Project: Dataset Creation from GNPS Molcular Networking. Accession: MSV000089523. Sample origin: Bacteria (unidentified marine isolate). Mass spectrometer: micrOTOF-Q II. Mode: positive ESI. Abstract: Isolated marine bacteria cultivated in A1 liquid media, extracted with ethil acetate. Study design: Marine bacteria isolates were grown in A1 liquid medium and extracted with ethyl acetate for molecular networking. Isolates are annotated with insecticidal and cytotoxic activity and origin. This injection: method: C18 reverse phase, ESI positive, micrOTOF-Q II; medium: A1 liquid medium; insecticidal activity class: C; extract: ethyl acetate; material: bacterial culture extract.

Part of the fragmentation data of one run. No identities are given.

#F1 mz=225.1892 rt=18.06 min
91.0511  100
93.0617  11
95.0796  92
98.0559  41
103.0619  36
105.0693  74
107.0787  78
109.0995  69
112.0456  46
114.0329  42
117.0642  40
119.0856  20
121.0978  40
123.1117  21
129.0548  34
133.1003  50
135.0778  93
147.1097  71
149.0310  22
150.0307  39
153.0983  69

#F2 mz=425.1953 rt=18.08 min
103.0558  7
109.0897  8
119.0759  7
121.0956  12
130.0643  30
184.1500  6
270.1511  6
296.1393  100
348.1117  12
350.1203  8
353.2467  8
355.2690  10
357.1887  9
364.2900  7
373.2747  17
380.1158  9
386.7098  6
388.2485  7
390.2561  10
391.1004  6
407.2681  7
423.3193  59

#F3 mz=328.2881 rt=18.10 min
91.0460  53
95.0762  49
97.0661  73
105.0676  87
106.0580  55
109.0945  51
152.0538  67
268.0751  49
275.1941  100
280.1581  65
282.1146  73
283.0495  55
283.1636  49
284.0673  95
291.0685  50
293.2177  97
298.2429  74
301.1192  55
308.1792  58
312.1990  58
326.1898  57
326.3467  51

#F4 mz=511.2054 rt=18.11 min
274.0796  41
317.1299  95
335.1224  39
339.2828  44
355.1364  43
382.1331  100
394.1201  47
395.1454  46
396.1396  61
408.1345  55
409.1415  47
423.3170  45
440.1182  71
451.1899  58
454.1490  41
455.1509  38
458.3365  38
475.3192  39
478.2686  35
493.0706  35
495.1296  66
509.2823  100

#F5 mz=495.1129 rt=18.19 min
101.0568  4
116.0471  16
118.0572  5
130.0592  7
144.0455  60
274.1176  5
299.0662  4
311.0910  4
324.0820  100
325.0835  13
326.0773  14
329.1494  6
350.1931  5
370.0734  5
385.1960  4
409.3113  11
436.1361  4
456.3397  7
457.3556  4
462.1653  4
467.1737  7
480.7684  4

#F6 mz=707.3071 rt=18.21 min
111.0575  44
130.0617  46
272.2817  61
275.1145  68
286.0973  50
294.0546  47
305.1597  77
324.0481  44
327.1577  71
345.1564  63
361.1780  45
391.1673  57
397.1472  53
408.2054  59
431.1845  100
437.2468  66
468.2918  45
517.2205  53
664.1768  50
689.3059  55
689.4056  53
705.3494  57

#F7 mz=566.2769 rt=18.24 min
173.0874  12
259.1267  11
273.1396  12
273.3006  16
291.1476  30
292.1960  8
298.0990  8
328.1089  12
345.1516  100
346.1589  23
361.1307  13
377.1804  64
378.3022  9
419.1678  8
430.1265  10
445.2021  19
454.1257  9
463.2202  17
498.7026  8
531.5248  13
563.1512  8
564.3831  11

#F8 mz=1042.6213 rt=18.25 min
269.1304  14
304.1490  9
316.1489  7
354.2290  6
355.2679  7
371.2589  13
375.1876  8
381.2415  11
399.2514  15
408.1764  7
413.2697  12
447.2795  6
452.2759  14
470.2824  8
513.2615  6
541.3116  9
596.3466  7
622.4015  9
653.2368  7
654.2429  7
1025.6270  8
1042.6307  100

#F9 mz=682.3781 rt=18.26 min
264.0725  3
265.1039  3
274.0899  7
282.2684  3
288.1293  3
289.1034  4
292.0925  93
293.1046  20
294.1039  6
294.2214  4
303.1998  3
323.2474  9
345.0652  4
355.2502  5
371.1729  5
395.1253  3
397.2289  3
452.1503  4
513.1582  4
665.2090  3
665.3794  4
682.3707  100

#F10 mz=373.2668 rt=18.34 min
103.0522  31
105.0665  64
132.0378  30
143.1284  31
161.1435  30
242.0566  37
254.2549  30
267.0966  41
270.0753  45
284.1851  32
286.1060  31
295.1859  37
296.0635  33
306.0839  30
313.1180  33
324.0977  30
329.2093  31
337.2523  65
342.0893  89
355.2650  100
356.2548  60
371.1327  39

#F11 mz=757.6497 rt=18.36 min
103.0356  49
109.0951  53
266.1390  50
289.0839  53
297.2546  55
312.1318  81
322.1242  56
335.2171  50
339.2093  50
365.1069  92
366.1537  61
367.1180  58
368.1111  52
369.2195  69
421.1359  53
444.2232  58
446.2086  50
464.3134  61
467.2502  73
521.4763  50
631.5710  100
668.5879  55

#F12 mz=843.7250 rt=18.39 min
95.0805  25
107.1065  14
109.1003  64
149.1269  13
312.1428  12
409.3830  15
681.6307  36
682.6369  100
683.6462  45
700.6433  54
701.6469  27
718.6476  32
736.6651  22
737.6597  11
754.6918  15
772.6876  33
773.6910  21
790.6803  35
791.6817  18
808.7161  21
809.7086  12
826.7048  15

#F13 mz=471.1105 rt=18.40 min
251.0278  3
298.0492  2
299.0620  3
307.1122  4
308.1125  4
335.1040  8
339.0767  2
340.0836  7
341.0754  3
351.0843  4
353.0592  2
367.0733  10
368.0846  100
369.0854  24
370.0846  6
396.0793  25
397.0759  4
398.0739  3
414.0877  6
471.1111  24

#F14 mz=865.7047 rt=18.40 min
107.0786  79
262.0615  71
268.1236  75
284.0804  87
312.1208  77
346.0724  75
365.1936  64
368.1383  100
382.1318  74
428.2352  66
429.3293  67
437.1834  64
449.3223  64
477.2288  62
478.3466  66
545.5083  64
557.3362  100
558.3635  62
568.2247  62
642.1874  69
644.3245  62
782.7358  82

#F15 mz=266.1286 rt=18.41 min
103.0616  26
107.0867  26
111.0733  48
121.0965  18
130.9779  43
133.1019  34
140.0813  21
167.0623  41
266.1261  100

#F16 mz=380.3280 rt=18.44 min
98.0927  13
99.0982  1
105.0691  1
126.1242  1
364.2972  1
365.3004  1
380.3293  100

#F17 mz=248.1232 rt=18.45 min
86.0527  21
103.0409  29
105.0705  28
113.9335  9
115.9918  10
117.0518  20
125.0114  24
130.0456  100
144.0462  20
149.9916  24
163.0797  17
187.1375  7

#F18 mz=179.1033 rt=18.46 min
91.0463  56
94.9996  29
98.9719  13
105.0675  100
111.9266  8
120.0560  27
123.0686  46
160.0891  26

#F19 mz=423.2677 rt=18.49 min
91.0499  4
92.0528  4
110.0741  6
266.1541  4
277.2381  5
281.1913  4
285.0985  4
293.1202  5
296.1442  5
313.1326  4
319.2160  8
343.1225  4
345.2336  4
352.2404  4
353.2537  6
361.1449  4
371.2460  5
387.2569  4
402.0981  4
403.2321  4
421.2967  6
423.2639  100

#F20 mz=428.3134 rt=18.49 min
107.0854  10
110.0890  5
111.0785  3
119.0846  3
130.0662  6
273.1944  3
277.2110  5
285.1027  6
355.2731  3
356.2677  3
357.2753  3
362.2952  4
370.0905  3
371.1359  3
373.2529  4
383.2976  3
392.1629  4
400.3189  56
401.3241  22
411.2753  5
412.1435  3
428.3153  100

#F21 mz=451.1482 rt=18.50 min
128.0438  2
256.0847  3
267.0909  4
268.0925  15
269.1046  10
270.0932  4
275.0918  4
279.2394  2
286.1046  2
293.0959  4
294.0986  9
295.1029  5
297.1122  3
317.1458  3
340.1054  5
381.2872  3
415.2764  2
416.2689  2
422.1410  3
423.1611  3
449.2427  3
451.1526  100

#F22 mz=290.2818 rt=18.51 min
90.9813  3
91.0465  15
95.1176  3
105.0654  5
108.0765  8
116.0881  8
119.0813  8
130.0580  8
132.0433  6
136.0879  4
185.0520  5
193.8607  3
258.0996  6
273.2267  5
274.0935  6
276.0886  4
277.8286  3
282.1097  5
284.1295  3
286.8357  3
287.7992  3
290.2813  100

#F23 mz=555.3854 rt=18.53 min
97.0625  4
98.0930  11
265.1017  7
270.0263  6
289.1885  4
302.1525  3
308.1301  6
313.1280  3
317.1388  13
344.1311  4
380.3281  39
381.3282  9
410.1885  4
413.1146  3
413.2619  4
437.1538  5
439.1321  3
476.0945  4
528.2634  4
553.2007  7
553.3939  5
555.3907  100

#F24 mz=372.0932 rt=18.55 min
105.0636  26
107.0813  24
119.0408  17
255.2039  13
270.1008  53
277.0980  13
293.2509  13
298.0862  25
326.0919  54
334.2745  18
335.3277  15
336.2192  13
343.0751  17
343.1813  20
344.1046  25
353.2226  15
354.0883  30
354.2015  18
355.2596  56
356.2510  14
370.2225  17
372.0945  100

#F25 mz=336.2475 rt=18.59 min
96.0415  24
104.0443  1
108.0483  1
122.0585  2
128.0482  1
250.1813  1
257.1013  1
274.0742  2
275.1566  1
279.0719  1
299.1941  1
303.0761  2
317.2097  7
318.1329  1
318.2313  1
319.2363  1
321.0878  2
321.1840  1
322.0921  1
334.1688  1
334.2586  2
336.2502  100

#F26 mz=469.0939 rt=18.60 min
107.0854  16
279.1772  11
299.1293  12
319.1274  11
337.0699  11
355.0631  15
368.0838  43
369.0744  17
379.2888  18
396.2965  11
397.3011  23
398.3349  17
400.0689  16
415.3216  100
416.3270  22
424.3147  12
452.2228  14
455.2099  11
460.2446  11
466.2505  11
467.1541  47
469.0904  19

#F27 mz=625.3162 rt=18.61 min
91.0492  3
130.0421  4
262.9304  3
272.3039  8
273.0780  3
303.0724  3
305.0438  3
311.0747  4
331.1818  3
336.2555  4
340.2135  5
365.1082  4
383.1342  3
395.2420  3
427.3703  3
430.1332  3
446.0739  7
450.1556  3
499.2152  3
610.2906  3
623.3488  7
625.3164  100

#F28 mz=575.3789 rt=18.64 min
96.0767  4
116.0452  3
144.0489  1
267.1145  1
269.0951  2
272.2868  1
274.0839  1
305.0724  1
394.3073  22
395.3087  8
396.3186  8
397.3127  3
412.3228  4
413.3175  3
415.3099  1
457.1035  4
458.1048  1
557.3680  2
558.3839  1
572.2125  1
573.3688  7
575.3790  100

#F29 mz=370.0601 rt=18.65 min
91.0484  36
93.0689  26
97.0778  29
110.0540  41
111.0448  25
141.0481  26
144.0376  26
268.2627  100
287.1864  28
293.1227  26
316.2346  31
317.2109  37
322.1646  71
323.1616  49
326.0919  43
332.2861  49
333.3076  49
339.1733  33
344.0789  26
350.3061  33
351.2466  25
355.2828  54

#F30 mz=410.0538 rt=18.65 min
91.0470  8
105.0661  10
107.0830  7
109.0996  8
129.0779  4
131.0822  6
309.2518  55
310.2587  32
311.2611  5
319.2368  4
337.2462  22
338.2500  9
355.2586  100
356.2622  45
357.2769  10
366.0622  7
373.2710  77
374.2745  36
375.2904  8
391.2840  25
392.2932  10
410.0532  5

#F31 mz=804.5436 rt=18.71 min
268.2541  4
285.0888  3
365.2125  3
386.2672  3
388.0832  3
395.1427  3
399.2470  2
413.2616  84
414.2707  100
415.1437  3
415.2728  21
416.2464  5
417.1441  4
422.1880  4
426.1835  2
429.3213  2
443.2462  2
454.2834  7
455.2959  8
456.3005  5
574.3622  2
804.5419  8

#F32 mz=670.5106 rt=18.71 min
95.0798  6
153.1125  6
154.0877  15
161.1285  6
270.0263  11
272.2947  18
277.1308  7
329.0633  6
331.1272  6
356.2727  6
358.0934  6
366.1442  6
378.0879  6
391.2784  8
398.0859  6
483.3933  6
500.4062  8
523.2921  6
532.1285  7
561.2888  6
668.2949  6
670.5089  100

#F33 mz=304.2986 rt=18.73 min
91.0497  22
92.0514  3
212.2424  1
304.2988  100

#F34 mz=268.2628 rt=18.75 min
93.0685  8
95.0797  13
98.0675  6
105.0761  4
107.0549  5
115.0522  4
117.0503  5
119.0793  5
121.0699  8
128.0556  6
133.0807  6
140.0472  5
266.1236  5
268.2612  100

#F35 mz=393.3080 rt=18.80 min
95.0848  10
103.0602  10
105.0698  30
107.0912  15
110.1085  10
290.1124  10
290.2410  32
291.2491  12
309.2566  100
310.2641  42
319.1044  13
335.3055  22
337.2516  9
341.2487  12
355.2596  99
356.2728  32
359.2437  20
373.2679  16
374.2802  22
376.2686  15
391.1320  10
393.3116  47

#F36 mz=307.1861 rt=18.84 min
91.0527  16
92.0494  4
93.0549  2
104.0418  3
117.0485  3
120.0692  2
125.0947  3
130.0584  8
132.9404  2
260.1247  3
261.0337  2
272.1722  3
273.1768  2
274.0818  3
289.2302  3
290.1742  2
291.1080  9
298.1113  3
299.1509  5
305.1432  4
305.2987  100
307.1852  77

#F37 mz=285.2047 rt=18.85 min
95.0091  100
98.0595  22
99.0759  19
103.0496  22
107.0781  15
109.0588  20
133.0437  26
134.0558  42
135.0820  17
141.1369  16
149.1303  20
155.0894  18
179.1472  11
256.0983  13
257.0886  20
262.0880  22
267.1088  24
270.0203  19
270.8161  9
274.1342  22
280.2058  13
283.0585  12

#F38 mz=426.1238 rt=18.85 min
91.0495  17
105.0670  14
268.2144  8
271.1866  10
289.1699  16
340.1049  9
345.1909  10
353.2468  13
355.2769  21
356.2607  21
370.2437  10
373.2627  11
374.2737  11
379.1109  36
380.1171  67
381.1190  18
382.1239  12
390.2611  12
407.2127  9
408.3110  21
424.2793  13
426.1195  100

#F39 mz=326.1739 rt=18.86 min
98.9792  14
105.0723  4
121.0948  8
123.0314  5
123.1403  5
126.0346  4
130.0666  5
155.0890  5
161.9893  5
166.0853  4
167.0730  4
168.0949  5
170.0849  4
263.2161  4
297.8202  4
298.1675  5
307.2503  6
308.2986  5
309.2293  5
310.3073  6
324.1161  7
326.1771  100

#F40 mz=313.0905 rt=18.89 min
108.0553  2
256.0916  4
257.1091  2
266.0980  2
267.0906  11
268.0989  40
269.1067  100
270.1123  20
273.0913  2

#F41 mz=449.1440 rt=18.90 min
105.0639  5
144.0387  4
270.2843  4
272.0802  12
276.1011  7
288.0625  4
290.0777  14
290.1723  3
304.0895  15
322.1042  46
323.1026  9
332.1122  3
336.1667  3
350.1015  5
360.1323  4
385.1504  3
417.2118  5
431.2733  5
442.1319  4
447.1583  6
447.2781  10
449.1474  100

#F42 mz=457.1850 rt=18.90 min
185.0707  2
314.1271  100
315.1320  22
316.1286  2
342.1198  30
343.1208  5
455.2687  3

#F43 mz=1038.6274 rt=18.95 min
270.1732  5
300.1773  6
301.1801  7
312.1997  6
354.2061  5
371.2115  12
399.2703  5
439.2913  5
440.2943  5
442.2679  4
453.2733  5
454.2947  5
470.2894  7
482.2813  6
541.3191  8
542.3118  6
551.3421  6
602.1716  4
612.3843  5
640.3929  6
739.4465  4
1038.6348  100

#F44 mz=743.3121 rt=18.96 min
271.0911  6
281.1013  20
295.1112  19
296.1116  9
299.1168  6
310.0962  8
313.1092  12
361.2411  6
381.1483  14
384.3237  6
388.2385  8
411.2484  6
445.1817  7
453.1715  7
460.1947  7
467.1565  6
503.3238  6
723.3295  7
740.3036  6
740.4756  6
741.5262  40
743.3146  100

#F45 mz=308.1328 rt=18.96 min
97.0599  63
105.0732  65
106.0849  80
115.1139  78
121.0612  67
129.0510  90
137.0361  86
144.0387  100
146.0595  94
217.0832  69
253.0841  61
262.1848  61
271.1826  69
273.1663  65
278.1053  69
281.1345  73
290.0908  75
292.2141  71
293.1986  92
303.0735  71
306.1754  61
306.2986  69

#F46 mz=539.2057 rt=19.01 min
129.0585  6
259.1136  7
264.0614  4
280.1424  4
281.0942  11
282.0965  5
305.0427  4
308.1278  6
330.0924  4
333.1235  6
340.0887  5
367.1310  17
401.1959  4
413.1883  4
420.1330  5
453.1782  10
454.1786  5
492.1138  5
521.2991  5
536.3232  6
537.3450  8
539.2094  100

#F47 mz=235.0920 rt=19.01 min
89.0392  10
94.0303  2
101.9859  3
103.0457  13
114.0541  9
115.0416  51
116.0484  100
117.0547  43
128.0416  6
129.8933  8
134.0555  10
136.8895  10
138.0296  9
142.0513  69
143.0678  17
144.0657  11
152.0656  7
157.0745  7
168.0812  13
172.9990  5
180.7837  2
194.0861  8

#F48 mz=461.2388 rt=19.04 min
246.0904  6
256.0759  3
274.0854  68
275.0901  12
276.0861  2
461.2413  100

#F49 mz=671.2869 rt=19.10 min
265.1771  3
280.1500  2
281.1021  5
281.2226  3
309.1379  6
314.2965  3
317.1517  3
321.1526  2
329.3199  2
356.1345  3
361.2333  3
367.1220  4
378.0629  3
385.1380  3
451.4193  2
461.2094  2
481.2232  4
563.5159  2
567.2486  2
668.3215  3
669.4664  3
671.2859  100

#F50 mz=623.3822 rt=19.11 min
105.0657  46
108.9410  6
133.0904  8
269.1254  9
270.0309  7
295.1443  6
309.1746  5
313.1619  6
314.3059  20
315.3002  8
316.1143  21
319.7043  6
323.1194  6
359.1967  6
378.0821  21
378.2440  6
424.1469  5
472.1536  7
592.2480  6
620.3310  6
621.4141  100
621.6049  6

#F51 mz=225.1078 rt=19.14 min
94.0576  4
101.0184  4
103.0495  4
107.0780  4
115.0534  100
116.0539  15
118.0421  4
123.0731  3
131.0681  4
132.0473  3
133.0771  4
134.0572  3
140.0494  6
141.0613  5
142.0523  9
149.0670  5
152.9182  3
168.0613  6
169.0765  10
203.0677  4
206.0894  5
207.0930  7

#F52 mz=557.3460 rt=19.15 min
100.0660  6
103.0474  4
105.0686  100
106.0692  6
121.1013  4
130.0607  7
133.0912  5
257.1070  5
269.1530  11
270.1487  6
279.1253  4
309.1715  5
313.1829  5
318.1129  4
325.2122  4
359.1315  4
375.2098  5
429.2421  5
453.2812  4
488.3047  4
539.3779  9
555.4294  5

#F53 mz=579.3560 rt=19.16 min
97.0579  9
103.0452  10
105.0667  100
120.0472  15
125.1054  8
130.0736  9
255.0934  8
259.1487  8
269.1608  13
272.0818  9
278.1163  9
303.7865  8
305.1159  11
397.2378  12
403.1098  8
405.1519  8
406.1773  9
451.1434  8
548.1559  9
560.2268  8
564.4133  12
576.3343  14

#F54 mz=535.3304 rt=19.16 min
104.0529  4
105.0689  100
119.0811  5
121.0617  7
133.0848  12
165.0666  3
246.0806  3
248.1313  4
259.1136  4
265.2090  4
269.1543  15
274.0895  13
275.0858  10
353.1942  4
397.2270  3
414.3007  10
447.2883  4
485.2902  5
499.1654  6
501.3372  4
503.3035  4
533.2937  8

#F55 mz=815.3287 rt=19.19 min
281.0989  39
282.1010  20
283.1033  2
299.1097  14
300.1038  3
310.0909  3
367.1367  35
368.1361  19
369.1406  5
385.1431  13
386.1434  6
453.1719  14
454.1784  13
471.1861  4
472.1839  7
539.2057  8
540.2050  7
557.2148  5
558.2103  4
625.2437  3
626.2328  5
815.3259  100

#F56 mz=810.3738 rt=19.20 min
281.0967  28
327.1508  30
345.1521  100
346.1583  28
363.1624  25
413.1776  18
431.1887  89
432.1910  39
449.2003  30
450.2055  14
517.2279  49
518.2357  33
535.2267  20
603.2604  29
604.2656  24
622.2712  16
690.3036  18
707.3199  16
708.3137  29
793.3452  18
794.3510  27
810.3757  53

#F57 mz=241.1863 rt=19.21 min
65.0799  10
94.0700  35
95.0817  49
97.0610  42
99.0747  42
100.0807  43
105.0624  100
107.0694  51
108.0891  42
109.0890  49
117.0722  39
121.0910  55
130.0702  51
131.0860  30
135.0863  26
152.0643  30

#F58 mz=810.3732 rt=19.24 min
155.0705  23
281.0961  21
327.1471  36
345.1506  96
346.1558  38
363.1636  29
413.1759  18
431.1909  100
432.1935  64
449.1951  41
450.2082  24
453.1652  18
517.2274  72
518.2292  44
603.2525  25
604.2693  29
621.2697  17
622.2781  19
707.2946  18
708.3145  29
794.3553  34
810.3751  52

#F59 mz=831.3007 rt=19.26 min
103.0594  7
105.0678  100
133.0787  7
269.1432  9
316.1051  9
364.2936  6
374.1379  9
400.1889  10
418.1346  6
433.2058  7
463.2794  6
470.1833  7
471.1035  7
479.3047  7
487.1520  11
557.2063  7
639.3498  7
658.2302  7
694.1028  8
815.4713  36
816.4540  17
831.3118  74

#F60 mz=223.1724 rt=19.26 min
91.0455  38
97.0584  14
103.0442  45
104.0498  29
105.0712  38
107.0709  34
109.0878  40
113.0346  37
115.0636  95
117.1106  43
129.0350  45
140.0503  17
141.1094  42
141.9567  8
142.0608  73
145.9198  9
168.0677  39
182.1028  100

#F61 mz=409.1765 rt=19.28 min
91.0507  13
105.0653  14
107.0388  16
109.0538  17
117.0578  29
118.0631  100
119.0540  9
130.0630  11
131.0801  15
134.0426  45
140.0207  9
152.0675  8
182.0474  14
182.1109  7
194.0480  7
250.1092  69
251.1110  13
294.1048  8
355.2661  40
356.2687  13
373.2599  20
374.2701  9

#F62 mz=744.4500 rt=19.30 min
105.0671  39
106.0673  5
121.0629  5
133.0922  4
269.1413  5
271.0979  5
295.1784  4
313.1731  4
314.0899  36
340.0994  4
353.2166  4
398.0830  4
438.1817  4
454.0967  4
727.4199  23
727.5980  4
728.4250  18
729.4735  6
738.5008  11
742.2922  4
742.5197  19
744.4518  100

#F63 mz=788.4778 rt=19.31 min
105.0708  37
106.0737  15
117.0671  7
250.1121  8
271.0258  7
310.0962  16
313.1695  10
315.1208  7
316.1186  8
340.0946  7
353.2193  7
356.0997  16
401.2003  10
470.0872  8
490.3176  9
508.3222  7
522.9767  9
540.1382  8
629.2811  7
771.4493  16
772.4457  18
788.4738  100
